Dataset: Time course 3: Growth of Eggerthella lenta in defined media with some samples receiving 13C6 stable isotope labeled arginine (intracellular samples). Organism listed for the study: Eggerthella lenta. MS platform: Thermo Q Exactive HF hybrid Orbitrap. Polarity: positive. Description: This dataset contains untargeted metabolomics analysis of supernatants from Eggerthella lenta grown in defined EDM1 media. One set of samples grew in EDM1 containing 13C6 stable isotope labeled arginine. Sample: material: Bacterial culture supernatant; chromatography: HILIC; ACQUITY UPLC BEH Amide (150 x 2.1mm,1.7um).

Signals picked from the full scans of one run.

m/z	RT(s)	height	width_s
97.969	601	1.8e5	19
110.009	601	1.7e5	25
136.062	601	1.6e5	85
140.962	601	1.0e5	21
214.044	601	4.9e4	9
151.035	602	1.9e5	27
231.111	602	1.5e5	22
196.156	602	9.8e4	33
105.954	602	9.4e4	33
128.019	602	9.0e4	31
78.042	602	6.2e4	11
215.077	602	5.8e4	55
512.823	602	4.0e4	29
213.967	602	3.2e4	11
166.098	602	3.1e4	18
118.123	602	2.7e4	9
214.132	603	6.8e4	9
196.119	603	5.9e4	26
215.034	603	4.8e4	21
74.098	603	4.1e4	8
214.116	603	1.5e5	13
153.033	603	3.1e4	18
179.064	604	2.7e4	7
214.144	605	2.6e5	9
197.168	605	1.0e5	5
151.097	605	3.7e4	60
198.196	605	5.8e4	8
201.976	605	3.1e4	7
540.833	605	2.9e4	6
214.150	606	2.6e5	10
73.089	606	3.5e4	7
521.774	606	2.9e4	7
159.026	607	3.9e4	3
214.050	607	6.0e4	7
161.026	607	4.2e4	5
494.812	608	2.5e5	137
88.076	608	2.2e5	49
144.102	608	1.5e5	22
150.058	608	1.5e5	167
158.019	608	5.7e4	5
470.813	608	5.6e4	12
214.211	608	5.4e4	48
158.034	608	4.5e4	4
304.893	608	4.3e4	28
220.892	608	3.1e4	16
112.006	608	3.1e4	14
152.036	608	2.7e4	13
213.974	608	5.3e4	13
198.236	608	2.9e4	22
140.107	608	2.9e4	61
198.196	609	6.3e4	14
200.074	610	5.9e4	16
126.055	610	5.5e4	29
157.097	610	4.4e4	82
74.079	610	2.6e4	23
198.177	610	2.5e5	8
214.060	610	1.2e5	23
196.121	610	6.4e4	19
111.010	610	3.0e4	14
106.050	610	2.8e4	12
73.089	611	3.7e4	11
518.319	611	3.5e4	9
214.112	612	2.7e5	9
214.126	612	7.9e4	13
158.034	613	5.0e4	7
155.118	613	3.9e4	31
97.969	614	2.0e5	13
74.060	614	1.7e5	12
650.397	614	3.7e4	51
121.087	614	3.2e4	18
420.318	614	2.6e4	7
214.029	614	2.9e5	13
88.076	614	2.2e5	7
215.105	614	1.2e5	8
214.057	614	7.5e4	13
74.098	614	3.5e4	3
196.180	615	1.8e5	26
78.042	615	6.8e4	9
159.027	615	5.0e4	10
462.147	615	4.1e4	19
132.104	615	4.1e4	7
167.154	615	2.7e4	3
214.204	616	6.0e4	10
471.797	616	5.3e4	15
74.098	616	3.7e4	9
536.166	616	3.0e4	14
119.071	616	2.8e4	5
562.846	617	3.2e4	18
70.065	617	1.8e5	7
158.019	618	6.8e4	7
213.971	618	4.1e4	9
214.036	619	2.6e5	7
214.064	619	2.1e5	14
61.040	619	1.7e5	39
94.065	619	3.1e4	18
74.060	620	1.7e5	11
119.086	620	7.0e4	4
562.344	620	5.3e4	7
195.400	620	3.5e4	10
107.967	620	3.3e4	21
